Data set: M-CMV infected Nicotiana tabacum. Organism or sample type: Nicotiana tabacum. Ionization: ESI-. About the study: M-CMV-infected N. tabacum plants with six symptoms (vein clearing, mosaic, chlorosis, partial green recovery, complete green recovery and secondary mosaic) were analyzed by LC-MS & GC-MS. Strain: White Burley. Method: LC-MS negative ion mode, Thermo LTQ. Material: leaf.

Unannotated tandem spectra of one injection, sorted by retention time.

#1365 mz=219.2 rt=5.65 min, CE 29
132.8 24
133.9 10
134.9 2
146.9 8
147.8 11
148.9 1
161.9 1
174.9 1
175.9 1
188.9 2
190.1 4
191.1 1
203.1 1
204.0 1
205.1 1
219.1 100

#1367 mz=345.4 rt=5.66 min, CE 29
313.3 100
314.3 24
327.4 1
331.3 29
332.3 8

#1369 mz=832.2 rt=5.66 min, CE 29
553.5 2
577.5 1
670.7 8
699.7 100
700.7 48
741.7 89
742.7 43
815.6 2

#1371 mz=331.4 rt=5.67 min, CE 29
313.3 100
314.2 23
331.3 25

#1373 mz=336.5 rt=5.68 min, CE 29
122.1 11
158.8 4
165.2 5
200.1 5
273.4 6
278.3 6
291.3 22
292.3 11
293.1 16
294.3 16
302.9 15
304.3 29
305.5 4
307.2 5
309.4 5
315.3 34
317.3 100
318.6 51
319.3 52
320.2 17
322.4 6
336.4 10

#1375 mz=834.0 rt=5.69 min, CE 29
670.9 2
671.6 19
697.6 37
698.6 6
699.7 23
700.7 100
701.8 45
702.7 13
711.5 1
741.6 21
742.7 92
743.7 44
744.8 13
756.6 49
757.7 2
770.8 2
816.8 2
817.8 1

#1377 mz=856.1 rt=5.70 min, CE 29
279.3 4
285.1 3
415.3 6
577.3 12
694.9 2
695.6 16
707.5 4
721.6 24
722.6 5
733.6 7
734.5 6
735.5 2
765.3 3
778.5 6
779.9 12
780.6 100
792.6 22
793.7 8
794.7 12
796.9 2
811.0 2
819.7 2

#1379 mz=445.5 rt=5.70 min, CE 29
190.9 13
192.0 2
295.3 5
296.3 1
313.3 100
314.3 22
331.4 20
332.4 4
415.3 42
416.3 13
427.4 16
428.4 5

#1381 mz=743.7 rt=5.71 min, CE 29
255.2 100
256.3 13
277.2 86
278.2 15
279.2 13
280.3 3
281.2 2
283.3 5
391.2 6
413.1 50
414.3 10
465.3 5
480.4 2
483.3 6
487.2 31
488.4 6
505.4 21
506.4 3
609.6 5
610.7 6
741.7 20
743.8 12

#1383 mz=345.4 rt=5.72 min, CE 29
313.3 100
314.3 23
327.3 1
331.3 28
332.3 8

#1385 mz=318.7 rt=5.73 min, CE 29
177.2 1
274.9 2
286.2 8
298.0 46
298.6 100
299.4 20
301.4 1
318.6 92

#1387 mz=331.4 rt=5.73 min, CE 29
313.3 100
314.2 22
331.3 26

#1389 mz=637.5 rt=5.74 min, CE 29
267.3 2
317.5 13
318.4 100
319.6 5
339.4 4
382.5 3
394.6 4
505.3 65
506.4 24

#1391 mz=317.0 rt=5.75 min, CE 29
256.9 2
261.3 5
285.5 2
296.5 23
297.5 63
298.4 100

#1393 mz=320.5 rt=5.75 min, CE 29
265.2 2
287.1 1
299.4 100
303.4 2

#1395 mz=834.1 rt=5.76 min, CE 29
303.2 1
670.9 3
671.6 14
672.8 2
685.7 1
697.6 36
698.6 7
699.7 25
700.8 100
701.8 43
702.7 13
711.5 2
712.7 1
741.7 19
742.8 94
743.8 41
744.8 12
756.6 52
757.6 3
770.7 3
816.7 1
817.9 1

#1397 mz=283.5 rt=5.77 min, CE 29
151.1 1
223.6 3
225.2 1
237.4 2
254.3 1
263.9 4
265.1 83
266.3 15
281.0 1
283.3 100

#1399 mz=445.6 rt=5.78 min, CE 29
190.9 12
192.0 2
295.2 6
296.2 1
313.3 100
314.3 21
331.3 17
332.4 4
415.3 38
416.3 12
427.4 15
428.5 6

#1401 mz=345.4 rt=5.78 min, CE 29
313.3 100
314.3 22
327.4 1
331.3 28
332.3 8

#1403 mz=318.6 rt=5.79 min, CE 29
193.1 3
200.0 3
213.0 2
233.0 3
235.2 5
247.2 4
249.4 8
255.0 2
273.1 4
274.4 5
285.2 51
286.0 13
287.0 6
289.2 2
297.6 18
298.5 100
299.5 25
300.2 7
301.3 12
303.3 20
304.2 2
318.6 62

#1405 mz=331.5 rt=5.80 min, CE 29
313.4 100
314.3 20
331.3 25

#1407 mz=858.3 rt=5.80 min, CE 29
285.2 1
417.2 1
575.4 1
579.4 2
695.4 11
696.6 5
721.5 16
722.6 8
723.6 2
765.6 2
778.5 1
780.5 100
781.5 33
782.6 2
794.5 3
795.6 1
835.1 1

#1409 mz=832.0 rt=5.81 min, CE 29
560.3 2
577.4 1
670.8 2
699.7 100
700.8 52
709.6 1
741.7 89
742.8 47
768.6 1
770.8 1
801.9 1
815.7 3
816.9 1

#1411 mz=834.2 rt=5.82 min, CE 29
671.5 19
672.6 5
685.7 2
697.6 42
698.6 14
699.7 28
700.8 100
701.8 43
702.7 13
711.7 3
712.6 2
741.7 21
742.8 92
743.8 45
744.9 13
755.5 2
756.6 46
757.6 13
770.6 5
802.9 2
803.8 2
816.8 1

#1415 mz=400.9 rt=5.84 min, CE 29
187.0 13
254.4 10
283.3 72
311.8 14
327.5 16
328.4 14
331.4 11
336.0 11
345.5 24
355.5 33
356.7 51
357.4 57
359.4 11
368.2 19
369.3 21
370.5 13
371.6 20
373.0 9
383.2 100
384.2 24
385.3 33
386.6 43

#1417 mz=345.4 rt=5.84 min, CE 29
313.4 100
314.3 18
327.3 1
331.3 28
332.2 7

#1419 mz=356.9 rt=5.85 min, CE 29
283.4 2
295.3 23
296.4 6
313.2 100
314.3 20
325.4 1
331.2 18
332.2 4
339.4 3
355.3 2
356.6 2
357.3 3

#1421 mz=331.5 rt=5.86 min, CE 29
313.3 100
314.3 22
331.4 25

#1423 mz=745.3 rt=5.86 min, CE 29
249.2 45
253.1 1
277.3 100
279.3 2
280.3 2
281.1 2
283.3 1
485.2 6
513.2 9
655.7 1
743.7 4

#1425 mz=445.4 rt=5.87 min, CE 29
191.0 13
192.0 2
295.2 5
296.2 2
313.3 100
314.4 20
331.3 19
332.4 5
415.4 41
416.4 13
427.3 14
428.5 5

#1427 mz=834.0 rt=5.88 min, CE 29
553.5 1
670.9 3
671.6 28
672.6 4
685.5 2
697.5 67
698.5 13
699.6 27
700.7 100
701.7 40
702.8 9
711.6 5
741.9 27
742.8 87
743.7 38
744.8 10
756.5 82
757.6 8
770.5 5
802.7 1
816.7 2
817.7 1

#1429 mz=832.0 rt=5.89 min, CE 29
577.5 1
670.6 3
699.6 100
700.7 51
709.5 1
741.8 94
742.7 47
768.6 2
769.5 1
815.8 1

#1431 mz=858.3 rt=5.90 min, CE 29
577.6 3
695.4 9
696.5 9
697.6 24
709.3 3
721.5 15
722.7 11
723.5 56
724.5 9
735.9 3
767.4 5
779.6 6
780.4 63
781.5 27
782.6 100
784.5 1
794.3 3
795.0 3
796.0 7
796.9 3
821.1 2
826.7 1

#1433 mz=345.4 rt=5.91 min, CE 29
313.3 100
314.3 24
327.4 1
331.3 29
332.3 8

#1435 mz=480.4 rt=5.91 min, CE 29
408.6 11
409.4 100
410.5 18
421.3 2
422.4 1
423.5 9
424.5 71
425.4 17
437.4 4

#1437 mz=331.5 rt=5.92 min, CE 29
313.3 100
314.3 24
331.3 25

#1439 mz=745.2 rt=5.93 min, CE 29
249.2 43
253.0 2
277.2 100
279.2 10
280.3 8
281.2 3
283.3 3
284.3 3
480.2 1
481.3 1
485.2 5
495.2 1
507.3 5
513.1 7
655.8 3
744.8 7

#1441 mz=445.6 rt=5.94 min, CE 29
190.9 12
192.1 2
295.2 5
296.4 1
313.2 100
314.3 23
331.3 20
332.2 5
415.3 40
416.4 12
427.5 14
428.5 6

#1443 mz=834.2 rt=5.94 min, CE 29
671.5 35
672.6 14
685.6 2
697.7 80
698.6 28
699.7 18
700.8 62
701.8 26
702.7 7
711.7 2
712.6 2
741.7 17
742.7 62
743.8 24
744.7 7
754.7 1
756.5 100
757.7 31
770.5 3
771.7 3
802.7 1

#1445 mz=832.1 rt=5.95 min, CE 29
341.3 1
670.7 4
699.7 100
700.8 50
709.6 2
741.7 90
742.8 52
756.5 2
768.6 2
769.8 1
770.7 1
815.8 2

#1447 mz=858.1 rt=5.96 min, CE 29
277.3 4
293.0 4
576.3 4
695.6 9
696.4 12
697.6 20
709.3 5
721.6 17
723.5 67
726.9 3
735.6 4
736.8 4
767.6 8
780.4 66
781.3 18
782.5 100
794.7 16
795.8 8
796.6 5
821.9 3
839.1 5
840.7 5

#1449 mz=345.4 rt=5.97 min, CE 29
313.4 100
314.3 22
331.2 27
332.3 7

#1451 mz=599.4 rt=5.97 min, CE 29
523.5 5
541.3 100
542.2 1
563.5 2
581.5 71

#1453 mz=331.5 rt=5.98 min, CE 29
313.2 100
314.2 24
331.2 26

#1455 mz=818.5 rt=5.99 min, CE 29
537.4 7
538.3 2
559.3 2
561.5 5
656.8 2
670.6 23
671.5 42
687.9 3
697.5 89
698.5 22
727.8 8
728.9 4
741.5 13
742.6 12
743.6 4
744.6 3
756.5 100
757.6 2
768.6 3
789.7 3
800.5 4
801.6 4

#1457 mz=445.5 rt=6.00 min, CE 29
191.0 12
192.0 2
295.2 5
313.3 100
314.3 21
331.3 19
332.4 5
415.3 39
416.4 12
427.5 15
428.4 5

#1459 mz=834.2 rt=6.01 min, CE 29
671.0 3
671.7 32
672.6 6
697.6 77
698.6 22
699.9 12
700.8 26
701.8 15
702.8 3
741.7 11
742.8 31
743.8 10
744.8 3
755.3 2
756.6 100
757.6 22
770.6 3
771.6 1

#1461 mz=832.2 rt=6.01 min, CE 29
341.3 1
560.4 1
577.5 2
670.6 7
671.5 4
696.9 2
697.6 9
699.7 100
700.7 48
709.4 1
741.7 88
742.7 40
756.5 13
768.6 1
770.2 1
801.6 1
815.5 2
816.7 1

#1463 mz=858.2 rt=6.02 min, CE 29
285.2 5
559.5 10
561.1 5
579.3 8
679.9 5
696.7 21
697.6 29
709.7 6
721.7 15
723.0 16
723.6 80
724.7 22
767.7 5
771.2 5
780.5 67
782.2 76
782.8 100
792.3 5
794.6 20
795.6 5
796.5 10
835.1 6

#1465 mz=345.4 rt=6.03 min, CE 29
313.4 100
314.3 18
327.3 2
331.2 26
332.3 7

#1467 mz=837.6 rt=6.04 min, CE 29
559.3 100
560.4 24
577.4 3
674.5 1
675.4 1
699.9 1
700.6 5
701.5 7
702.7 2
745.8 1
759.6 3
760.6 3

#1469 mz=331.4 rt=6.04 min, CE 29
313.2 100
314.2 23
331.3 27

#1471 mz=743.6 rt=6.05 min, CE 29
253.2 1
279.2 12
280.3 3
281.3 1
283.2 2
415.2 2
489.2 2
507.4 100
508.5 16
741.8 2
743.7 2

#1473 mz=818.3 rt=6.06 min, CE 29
295.2 3
537.3 40
538.4 12
539.4 21
540.5 4
559.5 3
560.6 10
561.5 18
562.4 9
671.4 57
687.8 3
697.5 95
698.6 17
727.6 10
728.9 4
740.5 4
741.6 11
742.6 25
743.6 14
744.7 4
756.6 100
786.8 3

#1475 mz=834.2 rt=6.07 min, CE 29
671.5 31
672.5 6
697.5 72
698.6 24
699.7 8
700.7 21
701.8 10
702.9 2
741.6 10
742.7 24
743.8 10
744.9 2
755.1 1
756.6 100
757.7 21
770.6 2

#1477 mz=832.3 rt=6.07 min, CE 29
283.3 2
297.3 2
341.4 2
508.4 1
537.5 1
575.3 2
577.5 1
670.8 2
671.6 7
697.5 17
698.4 3
699.7 100
700.7 60
741.7 91
742.8 52
756.5 25
768.4 1
770.5 2
815.7 2

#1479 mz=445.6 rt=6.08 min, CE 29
191.0 12
192.0 1
295.2 5
313.3 100
314.4 21
331.4 19
332.3 4
415.4 40
416.4 12
427.3 13
428.4 5

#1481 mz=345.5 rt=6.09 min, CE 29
313.3 100
314.3 23
327.3 1
331.3 27
332.3 7

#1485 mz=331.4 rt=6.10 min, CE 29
313.2 100
314.2 24
331.3 25

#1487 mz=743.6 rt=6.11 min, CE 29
253.3 2
277.2 5
278.2 1
279.3 7
281.4 4
283.5 2
413.3 3
415.5 1
480.4 1
487.3 2
489.5 1
505.4 100
506.4 35
507.4 49
508.4 3
741.7 3
743.8 2

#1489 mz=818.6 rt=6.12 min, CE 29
255.3 1
279.2 1
537.4 100
538.4 25
539.4 10
555.5 1
559.4 1
560.3 4
561.4 50
562.5 13
563.5 3
579.6 2
670.9 5
671.6 14
697.5 50
698.6 9
727.8 1
741.4 6
742.6 4
743.7 2
756.5 49

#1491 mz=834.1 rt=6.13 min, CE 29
671.6 27
672.6 5
697.6 78
698.6 26
699.7 5
700.8 14
701.8 6
741.6 8
742.7 14
743.7 5
744.8 2
755.2 1
756.5 100
757.6 23
770.4 2

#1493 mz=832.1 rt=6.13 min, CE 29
283.3 2
341.4 4
508.4 2
537.4 4
538.5 1
575.3 9
576.3 2
577.2 1
671.5 4
697.5 10
698.6 2
699.7 100
700.8 55
741.7 98
742.7 50
756.5 12
770.5 2
801.6 2
802.7 1
815.7 2
